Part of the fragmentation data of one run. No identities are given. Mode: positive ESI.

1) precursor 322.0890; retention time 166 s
[209.0883, 59%] | [265.0798, 100%] | [280.1012, 61%] | [293.1226, 69%] | [304.0930, 76%] | [304.1224, 83%] | [305.0779, 61%] | [306.1391, 93%] | [308.0998, 59%] | [322.0858, 87%]

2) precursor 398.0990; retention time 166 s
[171.1159, 30%] | [205.0980, 46%] | [231.0880, 33%] | [318.1148, 30%] | [360.1023, 33%] | [361.0610, 47%] | [380.1162, 100%] | [381.0979, 32%] | [381.1451, 45%] | [383.1250, 36%]

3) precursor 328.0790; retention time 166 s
[254.1163, 49%] | [268.1113, 71%] | [270.0797, 47%] | [282.1220, 64%] | [283.0597, 42%] | [310.1387, 60%] | [312.0801, 72%] | [312.1218, 100%] | [313.0918, 46%] | [314.1335, 41%]

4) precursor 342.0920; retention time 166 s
[258.0681, 33%] | [296.0917, 50%] | [296.1344, 30%] | [324.1230, 92%] | [325.0642, 40%] | [325.1141, 33%] | [326.0998, 86%] | [328.1082, 37%] | [328.1294, 30%] | [342.0944, 100%]

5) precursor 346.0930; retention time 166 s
[205.0096, 50%] | [300.1207, 72%] | [305.0199, 55%] | [314.1106, 52%] | [328.1164, 100%] | [329.1160, 54%] | [329.1418, 47%] | [330.1315, 61%] | [331.1380, 54%] | [346.0887, 80%]

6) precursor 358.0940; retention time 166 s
[298.0971, 57%] | [316.0113, 55%] | [340.0927, 63%] | [340.1180, 100%] | [342.0958, 59%] | [342.1457, 66%] | [343.0394, 53%] | [343.1231, 65%] | [344.1136, 73%] | [358.0907, 59%]

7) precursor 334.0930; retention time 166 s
[140.0742, 35%] | [226.0940, 33%] | [274.1114, 68%] | [292.1118, 35%] | [292.1375, 33%] | [302.1108, 42%] | [316.1161, 100%] | [318.1330, 78%] | [319.0827, 35%] | [334.0889, 45%]

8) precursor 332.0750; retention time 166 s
[190.0822, 23%] | [274.1109, 41%] | [278.0297, 24%] | [288.1270, 29%] | [289.1191, 19%] | [314.0965, 27%] | [315.1432, 29%] | [316.1172, 100%] | [317.1219, 26%] | [318.0970, 24%]

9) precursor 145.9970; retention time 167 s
[108.0455, 100%] | [118.0647, 87%] | [120.0805, 28%] | [128.0510, 36%] | [133.0534, 97%]

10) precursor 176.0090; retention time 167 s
[108.0444, 92%] | [109.0457, 14%] | [120.0820, 7%] | [131.0476, 5%] | [133.0530, 19%] | [134.0595, 5%] | [146.0624, 12%] | [147.0714, 10%] | [148.0750, 100%] | [149.0789, 17%]

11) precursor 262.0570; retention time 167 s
[108.0446, 100%] | [109.0496, 17%] | [136.0397, 54%] | [180.9565, 21%] | [188.1082, 23%] | [216.1000, 37%] | [218.1178, 23%] | [234.1104, 28%] | [243.0810, 10%] | [244.0973, 93%]

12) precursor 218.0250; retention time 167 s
[148.0744, 44%] | [162.0965, 50%] | [176.0707, 100%] | [177.0107, 55%] | [188.0730, 69%] | [190.0899, 53%] | [200.0737, 71%] | [202.0852, 87%] | [203.0379, 52%] | [203.0885, 43%]

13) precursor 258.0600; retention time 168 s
[108.0446, 80%] | [136.0400, 28%] | [214.0825, 21%] | [216.0683, 28%] | [216.1003, 39%] | [218.1163, 29%] | [230.1199, 29%] | [234.1134, 20%] | [242.0809, 57%] | [244.0942, 100%]

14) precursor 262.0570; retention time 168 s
[108.0447, 94%] | [136.0386, 41%] | [180.9577, 27%] | [188.1055, 19%] | [216.1004, 58%] | [218.1156, 34%] | [234.1138, 27%] | [244.0957, 100%] | [245.0973, 31%] | [246.1126, 35%]

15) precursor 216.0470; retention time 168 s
[174.0925, 47%] | [176.0733, 43%] | [177.0131, 40%] | [188.0732, 67%] | [188.1052, 55%] | [190.0850, 43%] | [198.0915, 42%] | [200.0727, 49%] | [201.0775, 100%] | [202.0868, 46%]

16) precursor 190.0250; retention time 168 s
[122.0600, 100%] | [147.0932, 18%] | [160.0502, 20%] | [160.0754, 20%] | [161.0713, 23%] | [162.0520, 19%] | [162.0896, 80%] | [164.0721, 22%] | [175.0608, 19%] | [188.0724, 23%]

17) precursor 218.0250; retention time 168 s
[159.0686, 53%] | [160.0762, 63%] | [162.0847, 97%] | [174.0909, 67%] | [176.0721, 69%] | [177.0133, 100%] | [190.0861, 75%] | [200.0715, 97%] | [202.0863, 67%] | [204.0683, 66%]

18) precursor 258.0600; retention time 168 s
[136.0756, 25%] | [214.0876, 17%] | [215.0916, 15%] | [216.1026, 25%] | [230.0803, 21%] | [240.1052, 17%] | [242.0803, 100%] | [242.1151, 32%] | [243.0836, 31%] | [243.1141, 14%]

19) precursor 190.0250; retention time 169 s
[122.0623, 61%] | [136.0778, 39%] | [146.0617, 63%] | [148.0823, 80%] | [162.0930, 91%] | [164.0700, 56%] | [165.1037, 37%] | [172.0766, 59%] | [173.0686, 42%] | [174.0602, 100%]

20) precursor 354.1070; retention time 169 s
[162.0763, 19%] | [222.0999, 100%] | [223.1043, 14%] | [312.1215, 6%] | [316.0500, 8%] | [335.0786, 7%] | [336.1260, 6%] | [338.1032, 8%] | [340.1197, 11%] | [354.1042, 12%]

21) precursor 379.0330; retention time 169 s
[205.0084, 39%] | [247.0182, 49%] | [271.0566, 19%] | [273.0338, 100%] | [297.0320, 17%] | [315.0449, 70%] | [325.0264, 19%] | [333.0541, 29%] | [334.0586, 15%] | [343.0421, 34%]

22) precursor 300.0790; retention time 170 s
[188.0697, 100%] | [216.9568, 98%] | [228.0605, 38%] | [242.0761, 40%] | [244.0988, 34%] | [256.0964, 51%] | [261.1227, 64%] | [284.0920, 62%] | [285.1260, 34%] | [286.1050, 39%]

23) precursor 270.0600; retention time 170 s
[138.0615, 83%] | [230.0836, 85%] | [230.1151, 74%] | [232.9968, 90%] | [242.1232, 78%] | [252.1026, 100%] | [253.0755, 73%] | [254.1419, 89%] | [255.1129, 84%] | [256.1001, 92%]

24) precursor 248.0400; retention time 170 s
[188.0716, 100%] | [190.0875, 39%] | [202.0832, 50%] | [204.0984, 40%] | [206.0063, 29%] | [207.0207, 45%] | [208.0967, 60%] | [220.0999, 28%] | [230.0784, 66%] | [230.1144, 41%]

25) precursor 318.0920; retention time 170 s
[257.0833, 24%] | [258.0747, 23%] | [258.1099, 25%] | [299.1138, 29%] | [300.0789, 32%] | [300.1248, 85%] | [301.1308, 22%] | [302.1029, 48%] | [302.1387, 21%] | [318.0933, 100%]

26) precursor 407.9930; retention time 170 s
[216.9574, 43%] | [233.0031, 13%] | [275.9712, 100%] | [276.9720, 33%] | [302.9929, 31%] | [333.0811, 18%] | [345.1520, 13%] | [362.0070, 43%] | [363.0204, 21%] | [366.1396, 16%]

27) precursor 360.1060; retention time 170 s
[204.0713, 23%] | [285.0747, 26%] | [300.1239, 31%] | [303.0949, 47%] | [315.0410, 24%] | [321.0966, 24%] | [341.1185, 23%] | [342.1331, 57%] | [344.1106, 52%] | [360.1061, 100%]

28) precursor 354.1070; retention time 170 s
[181.0713, 72%] | [293.0986, 83%] | [316.0514, 69%] | [317.0539, 87%] | [335.0581, 72%] | [337.1503, 88%] | [338.1140, 81%] | [339.1302, 100%] | [340.1057, 86%] | [340.1248, 70%]

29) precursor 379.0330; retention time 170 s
[199.0712, 31%] | [205.0090, 29%] | [271.0523, 33%] | [273.0358, 100%] | [297.0319, 49%] | [301.1185, 27%] | [315.0431, 100%] | [343.0348, 32%] | [351.1138, 31%] | [363.1483, 27%]

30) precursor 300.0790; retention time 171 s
[188.0733, 24%] | [216.9568, 100%] | [228.1013, 23%] | [242.0822, 41%] | [255.0679, 28%] | [282.1144, 46%] | [283.1006, 23%] | [284.0889, 39%] | [284.1044, 36%] | [286.1093, 98%]

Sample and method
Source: Lecanicillium psalliotae
Instrument: Xevo TQ MS
Study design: Pure cultures of the hyperparasitic fungus Lecanicillium psalliotae were grown on different solid substrates (oats, brown rice, white rice, coffee) to compare their metabolite profiles. Runs include blanks and a pooled QC.
Strain: H35
Medium: coffee
Data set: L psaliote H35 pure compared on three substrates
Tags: Hyperparasite fungi
